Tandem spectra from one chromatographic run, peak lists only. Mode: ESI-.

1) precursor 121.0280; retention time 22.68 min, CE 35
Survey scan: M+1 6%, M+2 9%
65.9970|46; 82.0158|21; 93.0332|102; 94.0284|88; 94.9916|732; 121.0281|999

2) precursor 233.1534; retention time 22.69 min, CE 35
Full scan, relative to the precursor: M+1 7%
51.0502|9; 78.8826|9; 214.9220|71; 233.1537|999

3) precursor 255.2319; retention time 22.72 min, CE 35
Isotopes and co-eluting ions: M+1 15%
236.9075|8; 255.2320|999

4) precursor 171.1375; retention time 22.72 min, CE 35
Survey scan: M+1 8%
59.0123|9; 65.0130|8; 89.0126|9; 96.9586|41; 105.0442|10; 111.0798|23; 125.0951|10; 127.0750|61; 127.1113|33; 130.0858|12; 142.9636|8; 144.0188|22; 153.0901|25; 171.1376|999

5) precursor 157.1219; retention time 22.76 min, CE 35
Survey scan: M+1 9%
83.0122|8; 90.9699|76; 102.0082|28; 113.0593|34; 113.0955|12; 130.0030|7; 130.0396|12; 133.0166|6; 139.0741|6; 157.1220|999

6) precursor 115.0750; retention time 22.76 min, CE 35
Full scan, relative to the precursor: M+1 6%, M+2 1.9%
59.0124|53; 71.0124|66; 71.0487|171; 72.0439|22; 73.0280|13; 73.0393|12; 74.0231|40; 74.9924|69; 87.0548|13; 89.0130|20; 96.9400|10; 97.0279|24; 98.0232|35; 115.0749|999

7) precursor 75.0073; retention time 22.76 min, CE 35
57.9919|13; 59.9658|23; 72.9916|44; 75.0073|999

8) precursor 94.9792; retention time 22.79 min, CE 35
76.9686|999; 94.9792|816

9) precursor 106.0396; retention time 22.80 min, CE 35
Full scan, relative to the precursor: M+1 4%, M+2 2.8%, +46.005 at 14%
63.9610|9; 64.0178|87; 65.0131|144; 65.9968|24; 78.9845|9; 79.0290|11; 106.0396|999

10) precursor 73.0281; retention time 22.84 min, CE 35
56.3929|12; 57.0267|10; 58.0835|11; 59.9020|10; 70.8702|12; 73.0280|999

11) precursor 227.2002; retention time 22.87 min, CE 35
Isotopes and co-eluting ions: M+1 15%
59.0123|8; 73.0280|8; 87.0074|10; 101.9282|10; 102.0081|14; 128.0240|12; 137.0641|7; 156.0299|14; 172.9978|11; 183.0299|21; 183.1008|11; 184.0245|42; 201.0046|12; 227.2007|999

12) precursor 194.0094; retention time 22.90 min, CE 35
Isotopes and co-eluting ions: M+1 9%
65.9971|539; 102.0083|226; 118.0033|11; 140.0112|21; 142.0032|21; 164.0115|66; 166.0144|39; 194.0094|999

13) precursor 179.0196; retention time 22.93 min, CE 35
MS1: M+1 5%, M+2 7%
65.0130|999; 65.9970|509; 87.0073|21; 93.0080|44; 108.0188|192; 109.0028|756; 126.0084|34; 136.0137|499; 152.0089|29; 161.9932|46; 179.0221|168

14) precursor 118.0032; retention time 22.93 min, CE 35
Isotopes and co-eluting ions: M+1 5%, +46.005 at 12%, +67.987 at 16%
59.0120|5; 65.9971|93; 74.0314|7; 94.9916|8; 118.0032|999

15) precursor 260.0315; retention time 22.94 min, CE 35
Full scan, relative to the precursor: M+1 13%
190.0145|999; 217.0256|365; 260.0317|29

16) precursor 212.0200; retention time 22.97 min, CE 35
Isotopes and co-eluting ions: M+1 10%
65.0130|25; 65.9969|36; 88.0051|58; 114.0082|60; 115.0161|31; 118.0032|45; 139.0161|366; 142.0031|34; 145.0142|28; 155.0113|22; 169.0141|77; 185.0091|999; 186.0134|22; 212.0201|510

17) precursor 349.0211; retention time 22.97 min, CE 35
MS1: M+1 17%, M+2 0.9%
157.0142|61; 165.0192|999; 190.0142|82; 206.0095|49; 266.0209|100; 279.0282|21; 293.0319|135; 294.0155|230; 321.0263|111; 349.0202|268

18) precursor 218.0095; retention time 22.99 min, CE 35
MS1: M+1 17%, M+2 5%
64.0052|13; 65.0131|15; 65.9970|5; 90.0081|5; 114.0082|5; 116.0114|11; 117.0194|11; 148.9979|5; 161.0092|12; 190.0145|88; 191.0182|106; 218.0097|999

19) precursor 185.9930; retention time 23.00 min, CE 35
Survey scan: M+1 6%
65.9971|999; 102.0083|87; 114.0082|20; 130.0029|35; 142.0032|344; 185.9938|217

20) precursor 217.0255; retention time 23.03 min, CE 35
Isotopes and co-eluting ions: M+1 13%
190.0145|999; 217.0255|264

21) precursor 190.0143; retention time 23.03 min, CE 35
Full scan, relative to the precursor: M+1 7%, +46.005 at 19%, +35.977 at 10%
114.0081|15; 190.0145|999

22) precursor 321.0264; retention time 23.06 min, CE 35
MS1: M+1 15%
165.0193|999; 190.0145|82; 266.0212|119; 293.0321|128; 294.0139|23; 321.0255|109

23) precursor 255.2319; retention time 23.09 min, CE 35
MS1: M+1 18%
190.0144|5; 229.0262|12; 255.2321|999

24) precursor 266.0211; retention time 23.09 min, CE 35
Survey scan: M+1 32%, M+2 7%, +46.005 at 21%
96.9583|18; 134.0457|71; 153.0191|39; 179.0224|16; 180.0301|210; 190.0145|675; 206.0095|135; 214.0146|180; 223.0363|156; 238.0366|14; 266.0211|999

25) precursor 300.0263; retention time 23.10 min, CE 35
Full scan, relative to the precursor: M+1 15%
165.0193|358; 180.0302|305; 181.0143|72; 190.0146|498; 202.0146|49; 205.0254|35; 206.0096|436; 207.0175|106; 217.0253|55; 229.0257|35; 245.0208|270; 272.0319|55; 273.0158|999; 300.0263|272

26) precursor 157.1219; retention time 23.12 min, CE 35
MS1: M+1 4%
102.0083|386; 113.0593|16; 130.0032|91; 157.1220|999

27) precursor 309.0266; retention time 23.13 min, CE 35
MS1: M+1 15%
190.0144|56; 202.0145|257; 203.0224|27; 206.0096|79; 254.0211|124; 255.0290|220; 281.0319|25; 282.0159|999; 309.0269|22

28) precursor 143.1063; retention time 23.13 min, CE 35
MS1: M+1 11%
73.0280|10; 83.0488|10; 89.0131|33; 97.0641|11; 99.0438|37; 99.0800|13; 99.9242|7; 100.0024|41; 100.0754|10; 113.0232|7; 116.0241|14; 117.0077|8; 125.0592|16; 143.1062|999

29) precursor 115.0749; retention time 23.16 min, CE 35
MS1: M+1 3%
59.0123|17; 71.0123|57; 71.0487|88; 72.0439|15; 73.0279|6; 73.0392|12; 74.0232|9; 78.9303|6; 88.0391|6; 89.0129|27; 96.9761|7; 97.0283|6; 98.0233|12; 115.0749|999

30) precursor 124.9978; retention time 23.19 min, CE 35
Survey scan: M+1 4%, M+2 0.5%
63.9088|6; 81.0079|9; 96.1132|6; 124.9978|999

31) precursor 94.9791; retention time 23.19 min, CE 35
76.9686|999; 94.9792|608

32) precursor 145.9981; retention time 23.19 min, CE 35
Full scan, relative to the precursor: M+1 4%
65.9971|999; 67.0004|29; 102.0083|90; 145.9981|459

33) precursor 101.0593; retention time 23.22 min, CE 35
56.9944|39; 57.0330|8; 58.0283|9; 60.0075|16; 60.9917|145; 73.0280|15; 101.0593|999

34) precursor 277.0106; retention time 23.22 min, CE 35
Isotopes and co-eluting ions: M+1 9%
190.0143|26; 206.0095|999; 207.0129|51; 277.0099|142

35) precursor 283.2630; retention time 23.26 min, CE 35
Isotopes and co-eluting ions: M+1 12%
126.0084|10; 153.0189|8; 181.0141|9; 190.0145|23; 202.0148|9; 206.0096|19; 217.0258|9; 218.0086|10; 224.0204|10; 227.0225|6; 229.0258|12; 256.0366|78; 257.0211|7; 283.2631|999

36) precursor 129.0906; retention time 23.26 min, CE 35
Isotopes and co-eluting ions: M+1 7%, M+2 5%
57.0331|11; 58.0285|7; 59.0125|43; 65.9971|48; 71.0124|8; 83.0486|17; 85.0280|19; 85.0646|39; 86.0600|7; 88.0389|26; 102.0083|10; 111.0438|34; 112.0393|13; 129.0906|999

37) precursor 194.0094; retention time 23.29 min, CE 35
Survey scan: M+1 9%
65.9971|999; 102.0083|435; 142.0035|28; 164.0118|36; 166.0148|35; 194.0094|703

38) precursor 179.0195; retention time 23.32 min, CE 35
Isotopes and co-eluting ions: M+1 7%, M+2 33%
65.0131|999; 65.9971|520; 93.0079|46; 108.0188|179; 109.0028|744; 126.0084|35; 136.0137|484; 152.0088|49; 161.9931|46; 179.0220|155

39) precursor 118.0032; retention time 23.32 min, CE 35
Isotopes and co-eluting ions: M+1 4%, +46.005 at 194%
65.9971|70; 67.0527|6; 74.0233|8; 94.9914|12; 118.0032|999

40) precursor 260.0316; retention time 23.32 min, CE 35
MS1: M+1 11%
190.0145|999; 206.0095|171; 217.0256|398; 260.0323|32

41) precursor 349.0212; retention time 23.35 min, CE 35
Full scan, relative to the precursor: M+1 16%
157.0142|68; 165.0192|999; 190.0143|80; 206.0096|53; 266.0210|108; 293.0320|123; 294.0153|223; 321.0263|111; 349.0202|272

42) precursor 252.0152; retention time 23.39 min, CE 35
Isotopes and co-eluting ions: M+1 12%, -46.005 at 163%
65.9971|116; 102.0083|160; 126.0083|476; 140.0111|107; 153.0191|708; 165.0192|253; 179.0222|106; 180.0301|999; 181.0140|132; 181.0331|241; 198.0044|95; 207.0129|122; 208.0253|150; 225.0038|78

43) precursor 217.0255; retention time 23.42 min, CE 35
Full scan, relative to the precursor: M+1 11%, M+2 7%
190.0145|999; 191.0177|21; 217.0256|239

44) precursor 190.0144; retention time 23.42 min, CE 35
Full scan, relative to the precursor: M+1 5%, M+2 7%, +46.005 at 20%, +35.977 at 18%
65.9971|11; 114.0081|19; 136.0134|5; 136.9974|7; 164.0098|8; 190.0145|999

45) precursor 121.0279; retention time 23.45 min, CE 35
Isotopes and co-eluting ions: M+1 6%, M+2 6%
65.9971|509; 66.0333|10; 79.9559|36; 93.0331|72; 94.0286|59; 94.9916|205; 121.0281|999

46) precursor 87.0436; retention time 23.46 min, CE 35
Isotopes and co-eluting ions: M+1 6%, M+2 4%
87.0072|45; 87.0188|11; 87.0436|999

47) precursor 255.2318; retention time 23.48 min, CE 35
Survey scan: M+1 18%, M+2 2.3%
184.0140|6; 190.0144|21; 196.0144|8; 228.0182|5; 229.0261|9; 255.2320|999

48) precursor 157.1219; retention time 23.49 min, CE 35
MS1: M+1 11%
102.0083|304; 113.0592|22; 130.0034|72; 157.1220|999

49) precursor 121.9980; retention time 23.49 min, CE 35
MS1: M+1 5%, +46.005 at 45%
60.9917|54; 65.9972|215; 66.0333|125; 67.0004|105; 67.0224|43; 94.0284|553; 95.0125|64; 95.0237|48; 121.9983|999

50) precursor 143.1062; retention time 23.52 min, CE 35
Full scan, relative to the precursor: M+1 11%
59.0122|6; 65.9970|6; 71.0123|6; 73.0279|13; 87.0073|8; 89.0129|29; 99.0436|33; 99.0800|11; 100.0026|27; 115.0386|5; 116.0239|13; 117.0082|7; 125.0588|7; 143.1062|999

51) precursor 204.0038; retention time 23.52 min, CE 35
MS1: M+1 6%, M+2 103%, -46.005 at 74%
65.9971|59; 89.0130|999; 90.0083|45; 102.0083|73; 116.0239|94; 117.0079|123; 133.0030|39; 133.9981|96; 148.9978|62; 149.9928|64; 160.0139|935; 176.9918|44; 178.0146|110; 204.0033|180

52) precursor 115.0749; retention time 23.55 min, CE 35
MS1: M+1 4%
59.0123|13; 65.9969|8; 71.0123|28; 71.0487|80; 73.0393|12; 76.9440|7; 89.0130|10; 97.0282|7; 98.0233|7; 115.0749|999

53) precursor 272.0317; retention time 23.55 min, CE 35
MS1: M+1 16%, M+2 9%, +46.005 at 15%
65.9971|74; 93.0080|53; 165.0193|999; 179.0223|57; 190.0144|69; 217.0256|62; 245.0208|29

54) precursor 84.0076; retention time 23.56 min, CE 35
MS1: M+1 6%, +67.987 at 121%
51.4090|485; 51.7657|620; 52.4185|502; 69.3151|608; 70.8621|578; 74.5682|653; 84.0077|999

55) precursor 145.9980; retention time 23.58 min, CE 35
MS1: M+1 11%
65.9971|999; 67.0004|36; 102.0083|85; 119.0071|25; 145.9981|427

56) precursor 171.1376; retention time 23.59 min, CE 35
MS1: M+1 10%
65.9970|38; 89.0130|42; 96.9587|28; 102.0083|22; 116.0239|30; 127.0750|39; 127.1114|29; 131.0109|21; 142.9637|83; 144.0187|280; 145.0140|27; 153.0906|26; 156.0059|23; 171.1376|999

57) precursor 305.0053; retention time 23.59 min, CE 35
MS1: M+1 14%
65.9971|71; 102.0082|74; 114.0081|108; 157.9983|113; 169.0142|156; 178.0145|426; 179.0220|81; 190.0142|65; 206.0095|117; 207.0174|640; 217.0257|390; 233.0209|330; 234.0048|999; 261.0157|151

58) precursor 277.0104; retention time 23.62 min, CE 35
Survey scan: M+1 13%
190.0143|20; 206.0095|999; 207.0127|28; 277.0101|153

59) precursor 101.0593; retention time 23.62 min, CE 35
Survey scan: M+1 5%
56.9942|13; 58.0284|8; 60.0076|20; 60.9917|105; 73.0280|7; 101.0593|999

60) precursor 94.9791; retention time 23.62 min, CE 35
76.9686|999; 94.9792|555

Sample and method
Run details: a blank or control run
